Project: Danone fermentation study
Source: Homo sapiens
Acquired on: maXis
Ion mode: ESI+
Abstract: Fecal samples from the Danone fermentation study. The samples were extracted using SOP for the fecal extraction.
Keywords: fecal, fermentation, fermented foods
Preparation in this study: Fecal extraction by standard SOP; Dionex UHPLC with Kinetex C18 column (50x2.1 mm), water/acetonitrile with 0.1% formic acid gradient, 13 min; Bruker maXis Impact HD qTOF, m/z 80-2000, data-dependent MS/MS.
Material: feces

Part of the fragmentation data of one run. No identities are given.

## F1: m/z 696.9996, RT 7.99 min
m/z,Relative intensity
117.092,282
175.133,531
186.125,134
215.146,213
233.176,226
244.165,449
273.194,229
282.183,134
302.205,161
313.198,193
331.189,141
331.230,233
337.102,321
447.289,236
563.379,154
621.426,229
688.481,203
688.994,315
693.429,171
694.787,171
696.995,1000

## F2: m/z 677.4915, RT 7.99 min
m/z,Relative intensity
79.065,45
87.045,79
108.082,85
117.092,378
131.091,42
146.109,40
166.117,47
175.131,345
176.133,69
200.946,42
204.154,157
205.161,38
226.951,123
231.036,42
233.181,82
234.178,37
253.194,59
262.202,54
271.053,47
291.217,83
337.043,45
337.101,294
338.100,40
349.259,51
364.247,47
364.931,51
365.135,1000
366.142,132
425.262,44
446.501,47
461.296,40
542.367,58
641.925,38
652.085,45
654.101,52
675.460,69

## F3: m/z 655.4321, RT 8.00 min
m/z,Relative intensity
81.031,28
87.044,66
185.116,24
200.119,20
200.960,16
201.126,16
226.955,37
258.154,17
272.181,13
312.198,14
320.860,14
337.101,103
338.106,62
339.107,21
369.235,17
394.056,14
447.291,20
505.335,17
516.807,14
563.377,22
585.412,17
591.669,17
595.838,14
638.026,13
648.906,19
651.280,14
652.077,30
652.411,32
652.952,48
653.065,29
653.453,25
653.537,21
655.433,1000

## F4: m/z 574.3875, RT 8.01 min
m/z,Relative intensity
87.039,52
99.082,65
115.073,35
157.124,38
163.002,37
169.121,52
170.088,37
176.036,40
177.118,41
203.121,37
233.169,38
257.030,47
261.112,135
264.167,47
269.217,35
327.137,45
337.104,99
338.108,54
350.175,35
355.291,35
362.936,41
365.141,42
369.889,42
370.158,45
371.237,48
441.348,35
458.865,57
467.832,38
507.344,38
571.328,74
571.376,38
571.464,38
571.842,38
572.361,91
572.421,76
574.391,1000

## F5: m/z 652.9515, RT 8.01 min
m/z,Relative intensity
87.043,52
200.118,73
337.103,1000
338.109,127
632.427,76
632.949,33
650.427,41
652.947,31

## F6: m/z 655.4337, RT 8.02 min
m/z,Relative intensity
87.045,16
145.080,14
165.093,14
197.113,13
203.088,13
203.136,16
229.138,15
233.172,13
252.874,14
264.191,15
287.195,30
315.155,14
337.103,106
338.108,157
418.809,18
554.390,15
564.362,17
608.092,15
611.824,14
632.436,48
632.935,39
633.438,26
636.729,18
652.079,24
652.411,48
652.755,18
652.948,34
653.439,39
653.734,14
655.435,1000

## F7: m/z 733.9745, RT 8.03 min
m/z,Relative intensity
83.086,54
99.079,52
101.072,100
138.983,70
175.133,109
216.923,79
226.950,136
243.159,163
311.939,54
337.091,79
345.237,72
351.229,50
364.252,59
369.924,54
421.237,64
438.279,61
449.205,50
458.852,75
466.293,63
469.296,50
496.334,52
510.323,61
555.737,63
611.886,63
697.453,52
698.999,61
699.219,59
699.480,1000
699.892,57
699.978,601
700.474,252
700.984,54
701.471,72
730.506,123
731.446,206
731.528,93

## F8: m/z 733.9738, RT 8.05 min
m/z,Relative intensity
82.032,65
87.045,65
158.906,77
184.890,140
206.138,63
215.140,72
226.952,167
231.131,81
233.175,235
380.251,83
388.192,61
398.785,81
421.222,124
459.218,68
472.870,63
495.830,65
496.260,79
524.811,65
554.857,65
586.669,68
613.406,63
639.406,111
679.454,74
685.121,77
698.465,169
698.938,65
699.393,86
699.482,973
699.817,79
699.990,1000
700.480,135
700.568,63
700.979,83
713.102,79
731.466,174
732.438,129

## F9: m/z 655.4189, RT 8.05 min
m/z,Relative intensity
87.042,101
183.071,90
203.089,74
226.954,140
234.135,79
273.176,71
311.292,112
312.314,101
316.722,121
334.820,79
337.105,375
338.114,1000
339.107,249
339.139,74
368.815,79
420.869,74
443.221,88
471.258,82
478.434,74
534.337,77
587.331,74
619.451,132
621.375,99
623.433,96
625.913,77
626.373,123
631.925,140
632.443,173
632.922,79
651.923,74
651.988,90
652.410,299
652.751,238
653.417,137
653.484,90

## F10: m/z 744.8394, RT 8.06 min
m/z,Relative intensity
115.968,89
117.093,149
175.129,111
175.916,91
183.092,91
216.926,86
226.947,149
244.960,83
270.980,97
314.270,91
325.230,169
365.141,91
386.799,89
410.962,111
468.272,89
496.829,100
499.344,83
516.852,83
524.829,86
525.354,154
555.879,91
632.946,134
646.992,83
691.745,91
698.469,206
699.488,146
742.509,126
742.851,100
743.339,86
744.844,1000

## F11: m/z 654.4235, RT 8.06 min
m/z,Relative intensity
88.049,35
101.062,39
158.967,34
226.954,41
337.103,1000
338.108,239
339.099,31
477.922,31
608.025,31
643.762,32
652.078,57
652.402,53
652.742,46
654.426,98

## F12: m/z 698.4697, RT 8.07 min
m/z,Relative intensity
99.080,31
117.091,38
158.956,20
185.117,46
186.123,34
215.144,46
226.953,99
233.171,21
244.166,41
245.174,23
273.186,53
302.207,79
331.234,37
337.098,25
362.927,37
430.918,29
445.278,30
488.333,20
505.332,24
662.432,23
662.941,23
679.455,35
688.984,23
695.992,69
696.502,54
698.472,1000

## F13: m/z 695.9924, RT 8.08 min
m/z,Relative intensity
115.074,706
117.090,753
157.123,281
173.121,240
175.131,288
176.142,452
214.142,445
216.920,384
226.954,856
233.175,603
244.165,1000
273.188,507
313.194,336
359.843,240
365.138,431
420.880,411
422.855,267
422.881,288
431.231,233
447.294,343
447.322,390
505.343,315
621.410,390
679.457,233
680.425,240
688.486,473
689.007,452
692.485,459
692.861,308
692.968,274
693.455,473

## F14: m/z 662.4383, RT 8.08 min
m/z,Relative intensity
81.030,114
101.061,119
157.123,62
184.889,245
184.945,79
193.113,57
207.133,107
221.123,64
236.153,76
243.192,95
252.869,81
259.930,57
262.853,60
264.929,88
265.176,105
286.840,60
325.202,76
402.008,57
404.912,57
420.881,57
454.909,81
456.835,83
459.899,74
524.819,64
524.860,69
629.399,62
637.416,124
640.823,67
643.792,60
644.527,69
659.416,183
659.458,243
659.514,157
659.903,164
659.974,74
662.441,1000

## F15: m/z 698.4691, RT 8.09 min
m/z,Relative intensity
90.978,10
115.072,12
117.091,18
175.132,12
186.118,14
215.141,26
226.952,35
233.172,11
243.154,12
273.188,22
291.217,14
292.221,11
331.209,11
333.191,13
337.100,14
362.934,10
371.246,10
389.248,20
418.270,15
430.915,23
446.277,10
447.280,14
505.337,13
621.412,13
664.469,10
679.462,10
688.481,18
695.476,16
695.992,48
696.493,26
698.471,1000

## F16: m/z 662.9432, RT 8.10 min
m/z,Relative intensity
81.034,593
165.163,441
185.125,542
188.926,407
207.124,695
207.147,339
236.151,560
244.166,390
245.033,356
271.158,356
294.238,339
310.835,373
331.165,441
345.032,678
353.251,407
366.136,356
401.294,492
430.302,560
483.971,509
516.369,356
524.822,729
552.312,390
613.321,458
626.861,424
632.126,390
643.967,729
644.453,390
653.445,356
655.922,373
656.437,356
659.404,847
659.510,678
659.800,729
660.086,492
660.451,424
661.422,1000

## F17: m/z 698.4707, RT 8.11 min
m/z,Relative intensity
89.060,13
117.090,19
158.963,22
167.141,15
175.137,23
214.137,30
215.143,30
226.952,15
243.152,15
250.224,15
273.187,32
291.224,14
313.200,18
338.111,13
362.938,14
387.230,20
389.252,16
430.906,19
505.342,19
563.392,19
603.404,15
621.419,22
622.459,13
622.860,15
623.466,14
662.438,15
688.998,14
694.341,18
695.986,28
696.504,20
696.949,22
698.470,1000

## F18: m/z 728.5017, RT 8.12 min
m/z,Relative intensity
117.090,47
137.108,23
159.143,22
175.134,46
186.128,38
226.950,26
252.876,39
302.209,36
311.222,36
322.217,20
337.107,35
447.306,23
459.223,24
487.328,27
505.348,28
514.360,30
525.824,30
613.427,22
645.616,23
646.657,21
693.951,24
698.967,39
699.478,34
724.607,147
724.975,71
725.363,30
725.490,72
725.555,20
725.603,41
725.647,30
725.832,58
725.975,29
726.013,30
726.481,32
726.540,59
728.500,1000

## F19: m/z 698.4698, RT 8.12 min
m/z,Relative intensity
115.076,24
206.142,17
226.949,40
243.158,47
299.693,23
301.198,18
337.106,32
359.248,19
384.335,43
385.332,20
401.349,29
430.914,21
503.326,24
505.331,22
559.311,17
562.345,24
626.600,19
665.378,19
665.586,17
666.611,19
679.464,25
680.007,18
683.578,18
683.609,20
695.450,38
695.932,19
696.501,60
698.473,1000

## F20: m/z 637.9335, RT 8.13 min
m/z,Relative intensity
87.044,1000
158.965,191
200.122,421
226.949,966
229.153,208
231.116,180
258.123,191
258.159,494
324.799,197
325.193,567
337.084,259
337.108,522
338.110,219
371.229,185
419.302,157
430.913,292
473.295,236
498.896,180
504.853,202
617.919,281
618.422,219
635.393,157
635.456,157
636.151,202
636.419,185
637.943,618

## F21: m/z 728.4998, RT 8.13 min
m/z,Relative intensity
108.085,14
115.076,16
117.089,24
175.131,21
215.152,11
226.953,13
233.174,13
244.158,14
252.879,13
273.189,20
302.197,14
311.298,11
311.756,10
317.213,10
331.736,13
337.097,10
388.852,13
389.254,19
698.470,21
705.786,10
718.011,14
724.487,16
724.604,34
724.978,86
725.170,11
725.472,58
725.596,24
725.826,14
725.967,20
726.032,65
726.167,26
726.472,12
726.523,96
726.647,12
728.500,1000

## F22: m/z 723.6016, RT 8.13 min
m/z,Relative intensity
117.092,76
164.085,52
164.931,54
184.886,81
215.147,85
226.946,51
233.171,67
273.181,82
300.281,58
331.223,52
337.111,52
360.738,55
363.913,51
371.252,76
389.252,84
401.377,52
435.221,66
450.850,54
460.667,61
720.443,115
720.968,207
721.475,96
721.995,151
723.606,1000

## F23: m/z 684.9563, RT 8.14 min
m/z,Relative intensity
87.044,56
99.082,87
101.094,35
158.970,35
182.980,35
185.119,220
186.119,33
218.137,51
243.160,67
261.110,35
302.185,43
313.195,67
321.230,47
337.107,62
338.106,53
352.243,47
352.898,38
371.241,43
387.243,55
391.155,35
419.272,36
445.284,58
446.287,53
478.849,41
495.305,37
503.320,35
530.920,41
603.906,73
619.412,52
641.864,36
649.379,42
661.458,99
679.454,50
681.973,65
682.460,66
684.958,1000

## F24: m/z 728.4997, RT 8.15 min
m/z,Relative intensity
99.078,8
101.095,6
117.089,17
157.123,9
175.131,17
184.889,11
186.122,10
215.148,7
226.954,13
233.174,14
244.166,19
273.188,12
302.204,8
317.893,7
331.233,17
447.299,7
563.383,9
718.007,8
724.462,7
724.607,21
724.973,16
725.498,22
725.616,9
725.827,21
726.022,66
726.196,7
726.398,7
726.526,43
726.973,18
728.501,1000

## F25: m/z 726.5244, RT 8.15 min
m/z,Relative intensity
99.078,120
117.089,282
158.962,117
175.133,334
226.954,115
233.173,402
244.161,206
252.876,149
360.251,138
447.297,149
490.510,112
640.923,104
679.460,138
685.434,138
717.442,133
718.518,146
722.982,110
723.410,149
723.487,185
723.604,674
724.112,117
724.245,224
724.413,107
724.465,1000
724.624,376
724.817,107
724.860,107
724.974,909
726.520,413

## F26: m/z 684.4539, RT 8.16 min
m/z,Relative intensity
87.044,35
117.090,23
123.082,10
158.965,12
175.131,11
185.115,16
200.119,26
203.130,12
215.145,10
226.951,14
229.139,33
258.164,22
272.174,15
302.202,11
316.708,19
320.875,11
389.651,12
427.280,13
447.285,12
501.794,16
563.376,13
588.800,12
620.414,14
661.462,17
661.950,16
663.855,11
680.951,35
681.450,25
681.472,31
681.924,12
681.978,76
682.366,12
682.484,30
682.677,11
682.942,24
684.454,1000

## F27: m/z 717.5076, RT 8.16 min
m/z,Relative intensity
81.032,139
99.080,216
100.079,94
115.074,160
117.090,1000
118.097,101
157.121,146
175.130,338
176.136,162
177.122,124
186.124,460
215.145,423
226.950,146
233.174,103
244.165,296
273.185,584
302.201,113
302.705,101
331.210,143
331.732,124
360.238,92
389.251,291
429.289,103
447.298,195
487.324,129
505.347,183
563.361,157
564.372,92
604.410,106
621.418,169
622.427,143
679.456,143
684.459,289
684.961,127
690.379,92
713.496,94

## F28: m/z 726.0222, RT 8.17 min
m/z,Relative intensity
117.091,237
118.094,139
157.102,127
175.131,231
184.892,139
186.122,210
244.162,136
273.186,305
313.196,234
331.208,299
353.756,305
389.248,290
447.287,281
489.439,151
505.328,207
506.340,124
563.376,198
621.300,145
621.428,340
679.454,334
723.385,136
723.485,207
723.529,145
723.611,207
724.468,1000
726.021,544

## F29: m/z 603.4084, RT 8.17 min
m/z,Relative intensity
162.906,35
169.083,34
204.993,26
223.952,24
226.946,27
235.169,31
264.177,44
293.198,29
321.247,30
323.227,25
346.794,24
365.135,53
366.096,24
404.243,23
465.213,23
481.318,22
487.329,30
503.329,28
506.345,34
567.294,24
582.896,31
596.941,36
599.878,27
600.408,35
600.885,27
601.316,30
601.447,44
601.874,32
603.408,1000

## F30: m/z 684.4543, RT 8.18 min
m/z,Relative intensity
81.033,13
87.041,31
90.978,11
115.071,15
175.129,20
203.128,16
228.136,10
229.142,10
258.162,12
287.198,10
331.216,14
339.108,33
350.359,12
365.129,12
366.143,14
367.145,11
371.245,12
381.390,13
479.194,11
643.451,11
661.453,26
668.060,14
680.336,11
680.948,63
681.437,49
681.655,25
681.968,48
682.477,31
682.645,19
684.455,1000

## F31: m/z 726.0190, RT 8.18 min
m/z,Relative intensity
117.090,250
137.109,93
157.105,218
175.132,144
215.145,148
226.950,177
233.174,154
244.168,125
302.211,112
331.219,117
371.248,106
418.313,93
447.291,130
448.303,88
505.338,217
563.375,205
621.412,116
679.467,205
718.011,101
718.510,88
720.039,83
722.492,95
723.391,119
723.545,87
723.609,173
723.996,87
724.412,177
724.468,1000
726.026,833

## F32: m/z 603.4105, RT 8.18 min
m/z,Relative intensity
81.032,41
90.979,39
99.082,106
158.127,36
162.907,32
206.136,33
221.057,33
235.162,43
289.132,32
293.704,62
293.838,33
302.799,36
313.192,30
322.228,40
323.821,30
329.025,41
331.740,39
337.079,70
365.137,57
371.243,58
438.253,40
498.920,41
521.295,33
538.898,32
548.293,43
554.681,35
592.936,48
593.436,32
600.922,54
601.365,73
601.422,39
601.473,58
603.409,1000

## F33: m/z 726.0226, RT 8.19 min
m/z,Relative intensity
87.045,137
117.090,223
175.131,327
186.126,196
215.147,145
233.174,198
244.156,122
273.185,76
302.208,136
331.224,162
360.249,97
389.249,94
447.285,109
505.341,151
563.381,98
679.462,142
717.512,110
722.490,102
723.378,70
723.483,93
723.599,74
724.058,89
724.471,538
726.022,1000

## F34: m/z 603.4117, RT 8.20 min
m/z,Relative intensity
133.075,30
147.112,34
165.925,43
200.947,39
262.851,31
296.886,28
311.181,33
330.254,29
352.113,40
365.138,69
399.278,31
429.276,29
441.300,25
517.887,35
527.370,25
559.525,31
566.893,30
582.375,28
582.887,28
587.033,33
590.561,28
599.859,42
600.310,39
600.847,25
600.925,30
601.010,43
601.272,39
601.423,63
601.466,87
603.410,1000

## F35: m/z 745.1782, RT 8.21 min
m/z,Relative intensity
89.060,38
175.140,75
200.946,69
215.168,42
226.955,49
286.855,35
380.725,36
389.265,38
409.273,42
409.776,41
430.912,52
438.282,69
467.321,45
496.835,36
554.384,56
612.418,68
621.408,68
679.458,36
741.819,43
743.196,60
743.483,43
743.529,114
745.180,1000

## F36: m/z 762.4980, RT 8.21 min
m/z,Relative intensity
133.085,69
152.114,47
158.963,103
159.122,44
176.935,38
177.112,39
184.891,68
206.773,44
216.923,55
226.953,76
331.214,41
337.107,89
346.786,43
352.804,80
354.831,41
389.243,43
421.896,44
422.892,39
438.306,52
446.245,42
490.064,47
498.895,39
556.864,51
622.394,52
680.446,55
724.976,94
725.476,69
725.981,43
727.503,90
728.422,90
728.497,1000
728.948,89
729.000,785
729.508,259
730.003,178
762.506,64

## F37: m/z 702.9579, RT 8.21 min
m/z,Relative intensity
87.044,268
90.975,151
102.069,167
115.076,187
117.092,465
137.107,167
144.085,151
159.122,151
175.135,349
204.156,399
226.953,545
233.169,313
291.227,187
331.208,151
337.101,389
338.108,252
343.178,157
366.136,318
384.318,258
389.208,162
402.904,167
430.913,465
450.984,278
525.035,227
532.349,151
580.922,151
641.681,167
665.610,252
681.592,232
682.586,293
699.481,247
699.889,177
699.982,500
700.482,369
700.991,232
702.963,1000

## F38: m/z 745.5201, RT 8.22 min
m/z,Relative intensity
81.032,43
99.080,65
101.097,44
117.094,46
157.122,40
200.955,69
226.947,86
244.164,48
267.176,57
305.886,63
325.224,52
344.901,52
361.193,38
469.246,38
472.895,44
496.342,43
505.338,53
603.404,39
621.429,46
721.815,46
737.509,67
742.839,38
742.982,62
743.194,161
743.516,239
743.863,147
743.917,47
743.996,191
745.514,1000

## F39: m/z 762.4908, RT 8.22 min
m/z,Relative intensity
90.977,47
101.066,34
155.068,57
158.967,46
177.046,34
186.915,47
226.952,96
346.796,39
352.901,41
388.755,33
404.981,31
420.882,37
445.236,60
556.858,58
662.964,40
680.973,44
691.419,32
724.478,46
724.978,188
727.495,92
728.004,64
728.328,33
728.500,1000
728.902,71
729.005,515
729.373,33
729.512,237
730.006,137
730.499,83
735.489,58
743.473,31
744.874,39
756.497,37
757.151,37
759.149,58
759.558,40

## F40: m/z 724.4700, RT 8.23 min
m/z,Relative intensity
87.043,116
99.081,134
115.074,111
117.090,372
157.122,163
173.124,113
175.131,178
186.123,142
215.143,261
233.174,252
244.167,125
255.156,111
273.187,376
302.205,131
302.710,172
313.197,243
331.217,107
389.259,354
447.292,361
476.333,111
503.317,103
505.336,261
563.373,149
621.427,183
679.451,125
717.511,140
721.491,109
721.586,368
721.988,260
722.489,111
722.591,200
724.470,1000
